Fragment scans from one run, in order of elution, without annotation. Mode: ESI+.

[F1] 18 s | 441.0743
#	m/z	height %
1	80.9477	52
2	82.9447	14
3	116.0720	2
4	116.9913	7
5	135.0019	24
6	195.0124	3
7	203.0518	100
8	204.0557	8
9	205.0681	6
10	217.0676	18
11	218.0712	2
12	225.0336	18
13	233.0635	2
14	245.0621	12
15	247.0786	3
16	259.0775	13
17	261.0108	20
18	261.0531	3
19	261.0911	3
20	263.0115	5
21	263.0709	5
22	365.1049	2
23	439.1368	3

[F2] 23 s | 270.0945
#	m/z	height %
1	109.0279	6
2	123.0435	3
3	126.0915	3
4	127.0386	3
5	134.0596	3
6	134.0967	3
7	136.0610	78
8	137.0636	8
9	150.0518	4
10	162.0898	3
11	163.0383	3
12	164.0701	4
13	166.0864	3
14	167.0704	7
15	178.0872	3
16	180.0627	19
17	185.0404	5
18	191.0814	3
19	192.0641	7
20	193.0730	3
21	206.0799	5
22	210.0733	3
23	234.0741	6
24	250.1077	4
25	252.0857	7
26	268.1185	10
27	268.1515	5
28	270.0938	100

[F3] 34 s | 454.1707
#	m/z	height %
1	109.0272	6
2	120.0802	100
3	121.0835	7
4	127.0374	9
5	131.0488	4
6	149.0603	6
7	166.0856	86
8	167.0889	10
9	253.0669	2
10	271.0830	2
11	293.0613	2
12	311.0719	3
13	434.1793	2
14	451.1775	3
15	452.1888	9
16	454.1767	4

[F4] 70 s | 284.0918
#	m/z	height %
1	97.0282	7
2	105.0403	5
3	105.0674	11
4	111.0445	17
5	148.0770	7
6	151.0401	6
7	158.0805	9
8	161.0585	7
9	162.0902	8
10	176.0693	7
11	180.0627	6
12	188.0729	7
13	189.0782	10
14	226.0891	6
15	227.0909	5
16	228.1031	6
17	240.1056	7
18	244.0928	8
19	256.0955	8
20	258.0768	7
21	258.1087	13
22	267.0876	8
23	268.0963	5
24	269.1048	18
25	284.0896	100

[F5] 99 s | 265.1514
#	m/z	height %
1	93.0668	6
2	96.0450	9
3	98.9735	6
4	103.0517	15
5	109.0275	11
6	120.0803	100
7	121.0282	6
8	121.0830	9
9	149.0110	5
10	152.9622	5
11	221.1281	16
12	233.0429	7

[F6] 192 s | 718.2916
#	m/z	height %
1	99.0432	7
2	109.0268	6
3	111.0420	8
4	127.0403	6
5	166.0845	7
6	216.1215	23
7	240.1226	14
8	258.1342	21
9	259.1398	7
10	276.1442	91
11	277.1500	13
12	347.1185	6
13	368.1725	12
14	386.1804	58
15	387.1840	6
16	404.1909	100
17	405.1942	25
18	409.1837	20
19	532.2315	13
20	533.2463	7
21	548.2308	5
22	550.2488	77
23	551.2509	32
24	572.2343	49
25	573.2361	21
26	715.2533	13
27	716.2590	10
28	718.2907	99

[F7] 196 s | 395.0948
#	m/z	height %
1	109.0264	26
2	136.0364	28
3	161.0614	40
4	179.0708	22
5	213.0974	21
6	219.0603	49
7	235.0593	24
8	241.0754	20
9	251.1353	18
10	259.0995	21
11	261.0766	23
12	277.0685	23
13	286.1029	29
14	294.1091	27
15	324.1059	20
16	337.1211	19
17	352.1183	23
18	364.1165	23
19	393.2049	21
20	395.0907	100

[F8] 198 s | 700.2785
#	m/z	height %
1	109.0282	9
2	111.0410	8
3	127.0403	6
4	198.1110	8
5	222.1076	5
6	235.0606	5
7	240.1217	13
8	258.0979	4
9	258.1334	62
10	259.1376	9
11	350.1609	5
12	368.1730	12
13	369.1725	4
14	386.1822	32
15	387.1731	9
16	493.1484	4
17	514.2300	6
18	532.1704	5
19	532.2390	45
20	533.2396	11
21	534.2458	6
22	554.2242	15
23	555.2283	9
24	697.2212	9
25	697.2692	5
26	698.2116	7
27	698.2557	13
28	700.2782	100

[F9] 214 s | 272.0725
#	m/z	height %
1	109.0286	31
2	110.9739	16
3	116.9855	17
4	128.9863	22
5	198.0923	17
6	200.1039	21
7	212.1000	16
8	214.0843	17
9	219.0161	29
10	226.0877	19
11	228.0991	26
12	242.0783	30
13	244.0980	21
14	256.0982	65
15	258.0425	41
16	270.1124	100

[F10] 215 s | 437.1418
#	m/z	height %
1	81.0341	7
2	121.0288	6
3	127.0366	8
4	136.0799	7
5	150.0892	8
6	161.0604	8
7	185.0436	7
8	198.1053	7
9	206.0758	5
10	216.1230	6
11	218.0821	6
12	227.0669	6
13	230.0577	6
14	293.0999	6
15	294.1104	5
16	355.6604	6
17	356.1682	9
18	372.1591	5
19	375.1365	16
20	388.6757	7
21	390.1591	7
22	412.6922	8
23	416.1721	7
24	434.1451	6
25	434.1823	13
26	435.1264	8
27	435.1848	6
28	437.1418	100

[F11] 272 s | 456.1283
#	m/z	height %
1	145.0535	4
2	146.0581	4
3	205.0506	7
4	242.0386	6
5	261.0734	8
6	289.0737	35
7	290.0778	5
8	307.0843	30
9	308.0903	9
10	309.0815	4
11	317.0673	100
12	318.0695	19
13	335.0773	37
14	336.0831	12
15	360.0839	41
16	361.0912	8
17	378.0983	29
18	379.0974	7
19	454.1924	5
20	454.2912	6

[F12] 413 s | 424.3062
#	m/z	height %
1	98.0595	4
2	124.0391	69
3	125.0427	10
4	130.9987	6
5	140.0348	5
6	142.0481	5
7	144.0670	5
8	149.0117	9
9	152.0701	3
10	158.0778	11
11	164.0710	3
12	167.0201	4
13	168.0674	6
14	186.0733	5
15	350.3165	4
16	360.2905	5
17	362.3038	15
18	378.3044	4
19	380.3162	7
20	390.2997	3
21	408.3111	63
22	409.3131	12
23	410.3136	3
24	424.3055	100

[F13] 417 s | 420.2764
#	m/z	height %
1	112.0400	12
2	122.0221	14
3	131.0023	8
4	140.0323	35
5	141.0375	7
6	149.0137	7
7	167.0247	9
8	420.2743	100

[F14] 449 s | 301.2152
#	m/z	height %
1	131.0496	8
2	145.0633	6
3	148.0517	15
4	149.0117	7
5	149.0605	6
6	157.0657	9
7	162.0659	7
8	163.0737	30
9	175.0762	8
10	177.0881	9
11	185.1014	8
12	189.0834	7
13	191.1060	27
14	199.1090	7
15	201.0918	6
16	203.1014	14
17	205.1216	97
18	206.1309	9
19	217.1221	17
20	219.1380	58
21	231.1385	100
22	232.1425	12
23	233.1429	7
24	244.1451	6
25	245.1532	18
26	246.1608	8
27	299.3549	7
28	301.2139	14

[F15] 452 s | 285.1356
#	m/z	height %
1	131.0004	7
2	137.0558	3
3	148.0503	3
4	149.0123	16
5	162.0418	3
6	167.0211	5
7	175.0518	9
8	177.0684	5
9	179.1046	3
10	180.0367	2
11	180.0802	100
12	181.0867	18
13	183.0623	3
14	184.0759	3
15	190.0751	6
16	195.0900	3
17	205.1249	6
18	225.1091	3
19	231.1351	3

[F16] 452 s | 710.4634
#	m/z	height %
1	205.1217	8
2	219.1368	12
3	301.2163	100
4	302.2186	19
5	303.2245	3
6	323.2000	3
7	347.2227	7
8	363.2491	3
9	364.2534	3
10	365.1350	4
11	369.2025	49
12	370.2074	4
13	387.2114	3

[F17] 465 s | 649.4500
#	m/z	height %
1	337.1044	35
2	338.1058	7
3	647.3441	10
4	649.4472	100

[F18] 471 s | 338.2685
#	m/z	height %
1	85.1011	4
2	97.0279	4
3	109.0543	3
4	111.0430	5
5	121.0528	11
6	124.0377	100
7	125.0416	9
8	130.9996	4
9	138.0540	4
10	142.0497	36
11	149.0103	3
12	320.2564	8
13	338.2683	49

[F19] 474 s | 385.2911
#	m/z	height %
1	203.0523	14
2	385.2924	100

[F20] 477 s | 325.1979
#	m/z	height %
1	184.2034	11
2	186.2222	100
3	325.1950	22

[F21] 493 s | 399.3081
#	m/z	height %
1	175.0150	29
2	231.0772	6
3	232.0796	4
4	399.3074	100

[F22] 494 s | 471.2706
#	m/z	height %
1	332.0956	5
2	471.2714	100

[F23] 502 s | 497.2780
#	m/z	height %
1	107.0891	14
2	121.0995	18
3	147.1134	21
4	191.1831	16
5	203.0514	51
6	317.2445	14
7	441.2157	26
8	481.3720	13
9	495.3397	15
10	497.2796	100

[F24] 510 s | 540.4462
#	m/z	height %
1	89.0593	46
2	133.0849	100
3	134.0922	11
4	177.1101	39
5	283.1728	11
6	327.2021	66
7	328.2040	9
8	537.3531	23
9	538.3612	24

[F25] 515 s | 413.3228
#	m/z	height %
1	337.2011	4
2	366.3008	3
3	410.4718	13
4	411.4766	10
5	413.3229	100

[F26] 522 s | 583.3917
#	m/z	height %
1	117.0913	5
2	389.2615	4
3	447.2974	5
4	558.0237	4
5	583.3926	100

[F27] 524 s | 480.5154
#	m/z	height %
1	119.0857	4
2	243.2173	5
3	256.2636	12
4	480.5160	100

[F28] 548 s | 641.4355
#	m/z	height %
1	203.0512	4
2	283.2684	3
3	447.2960	5
4	505.3311	3
5	641.4350	100

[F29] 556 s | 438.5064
#	m/z	height %
1	80.9494	2
2	189.1591	2
3	301.2495	2
4	340.2717	2
5	438.5030	100

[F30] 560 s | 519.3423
#	m/z	height %
1	337.1038	6
2	401.2218	8
3	457.2839	5
4	459.3217	61
5	460.3229	19
6	461.3324	5
7	479.2690	57
8	480.2778	16
9	519.3459	100

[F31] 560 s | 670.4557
#	m/z	height %
1	389.2499	5
2	505.3387	5
3	622.0346	5
4	670.4550	100

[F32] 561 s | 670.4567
#	m/z	height %
1	117.0913	4
2	622.0248	9
3	667.4023	6
4	670.4521	100

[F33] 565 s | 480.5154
#	m/z	height %
1	203.0522	9
2	256.2661	12
3	284.2888	5
4	480.5148	100

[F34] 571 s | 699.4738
#	m/z	height %
1	203.0498	18
2	365.0974	4
3	389.2578	5
4	523.3801	6
5	699.4748	100

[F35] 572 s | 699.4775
#	m/z	height %
1	157.0993	5
2	203.0528	24
3	240.1230	5
4	389.2438	4
5	447.2974	5
6	523.3734	13
7	563.3838	5
8	621.4025	4
9	679.4648	6
10	699.4749	100

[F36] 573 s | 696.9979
#	m/z	height %
1	157.1219	59
2	389.2508	64
3	447.3011	66
4	693.4610	93
5	694.4651	100
6	695.4541	68

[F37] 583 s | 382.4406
#	m/z	height %
1	203.0516	17
2	204.0596	5
3	382.4403	100

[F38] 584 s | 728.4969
#	m/z	height %
1	175.1341	5
2	337.1037	6
3	389.2562	6
4	728.4960	100

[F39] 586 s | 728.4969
#	m/z	height %
1	337.1031	56
2	338.1077	16
3	365.1083	5
4	447.2883	5
5	563.3707	5
6	728.4950	100

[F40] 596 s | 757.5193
#	m/z	height %
1	149.0435	2
2	203.0498	4
3	225.0381	3
4	281.0519	3
5	299.0631	7
6	337.1044	2
7	355.0710	5
8	359.0291	5
9	365.1024	3
10	389.2267	3
11	415.0399	3
12	429.0883	4
13	430.0817	2
14	447.2884	3
15	505.3281	3
16	755.4444	4
17	757.5187	100

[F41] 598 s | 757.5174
#	m/z	height %
1	167.0533	6
2	203.0531	4
3	239.0995	3
4	299.0614	9
5	301.0567	4
6	355.0697	5
7	358.9998	3
8	359.0291	11
9	360.0235	3
10	365.1042	3
11	415.0386	5
12	429.0880	4
13	447.3000	3
14	503.1030	5
15	563.3735	3
16	621.4214	4
17	679.4427	3
18	755.4579	4
19	757.5172	100

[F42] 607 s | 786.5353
#	m/z	height %
1	117.0917	5
2	157.1051	3
3	157.1233	3
4	184.0743	3
5	203.0542	3
6	233.1700	3
7	284.8044	3
8	365.1010	2
9	389.2535	3
10	447.2888	4
11	505.3391	3
12	563.3750	4
13	621.4357	4
14	786.5380	100

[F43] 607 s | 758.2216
#	m/z	height %
1	149.0445	20
2	167.0564	20
3	203.0522	12
4	225.0432	18
5	226.0419	7
6	239.0947	44
7	240.0948	15
8	281.0520	17
9	285.0117	8
10	299.0608	100
11	300.0621	22
12	301.0603	8
13	337.1068	15
14	341.0213	8
15	355.0683	43
16	356.0691	10
17	359.0269	42
18	360.0313	23
19	361.0332	8
20	415.0365	25
21	416.0357	9
22	417.0327	11
23	429.0883	19
24	430.0927	9
25	431.0830	9
26	503.1078	24
27	504.1037	11
28	505.1035	7

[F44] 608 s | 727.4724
#	m/z	height %
1	117.0923	4
2	203.0497	10
3	704.4644	7
4	727.4705	100

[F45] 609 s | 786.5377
#	m/z	height %
1	162.9064	3
2	175.1308	3
3	184.0696	3
4	186.1249	4
5	203.0533	7
6	233.1779	4
7	389.2516	3
8	447.2892	2
9	505.3341	4
10	563.3804	3
11	786.5382	100

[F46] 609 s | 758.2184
#	m/z	height %
1	149.0440	26
2	167.0549	31
3	203.0491	13
4	221.0816	14
5	225.0408	17
6	226.0432	8
7	239.0954	41
8	240.0943	8
9	281.0502	21
10	299.0613	100
11	300.0620	21
12	301.0621	11
13	337.1055	18
14	344.9768	15
15	355.0712	37
16	356.0703	13
17	359.0277	56
18	360.0281	19
19	361.0263	16
20	415.0365	48
21	416.0357	10
22	417.0373	12
23	429.0857	32
24	430.0872	13
25	431.0860	8
26	503.1079	32
27	504.1067	19
28	505.1081	11

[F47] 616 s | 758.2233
#	m/z	height %
1	149.0454	23
2	167.0555	31
3	221.0836	16
4	225.0432	23
5	239.0939	43
6	240.0949	7
7	281.0504	22
8	282.0493	9
9	285.0095	8
10	299.0614	100
11	300.0616	29
12	301.0617	15
13	341.0183	14
14	344.9776	12
15	355.0696	40
16	356.0680	13
17	359.0289	56
18	360.0266	14
19	361.0225	11
20	415.0364	42
21	416.0371	18
22	417.0325	7
23	429.0878	32
24	430.0874	17
25	431.0906	12
26	503.1062	36
27	504.1078	14
28	756.4913	28

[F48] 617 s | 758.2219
#	m/z	height %
1	147.0642	8
2	149.0435	27
3	167.0552	28
4	221.0832	12
5	225.0431	24
6	239.0945	40
7	240.0941	9
8	281.0509	19
9	285.0105	10
10	299.0608	100
11	300.0633	23
12	301.0612	15
13	341.0200	11
14	344.9758	9
15	355.0694	32
16	356.0693	11
17	359.0287	50
18	360.0283	17
19	361.0268	9
20	415.0365	29
21	416.0387	13
22	417.0375	10
23	429.0891	28
24	430.0909	14
25	431.0901	9
26	503.1080	26
27	504.1068	13
28	756.4900	25

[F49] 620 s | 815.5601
#	m/z	height %
1	117.0884	4
2	175.1325	3
3	184.0739	2
4	186.1238	3
5	203.0531	5
6	284.8134	4
7	337.1051	2
8	365.1044	3
9	447.2939	5
10	563.3694	4
11	621.4295	2
12	679.4558	3
13	738.5052	2
14	815.5600	100

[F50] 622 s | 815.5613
#	m/z	height %
1	162.9079	3
2	203.0523	7
3	284.8149	6
4	337.1069	6
5	365.1042	3
6	371.2355	2
7	389.2504	3
8	447.2929	4
9	505.3340	4
10	621.4111	4
11	737.5171	3
12	815.5583	100

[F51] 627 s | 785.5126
#	m/z	height %
1	203.0539	11
2	284.8187	4
3	417.2442	6
4	785.5147	100

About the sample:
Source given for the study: food metagenome
MS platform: maXis
Extract: ethanol-water (9:1)
Method: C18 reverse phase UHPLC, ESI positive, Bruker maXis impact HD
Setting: liquid
Food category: food_source_plant
Material: Balsamic_vinegar
Dataset: GFOP - Food - Beverage - Data set 1
Repository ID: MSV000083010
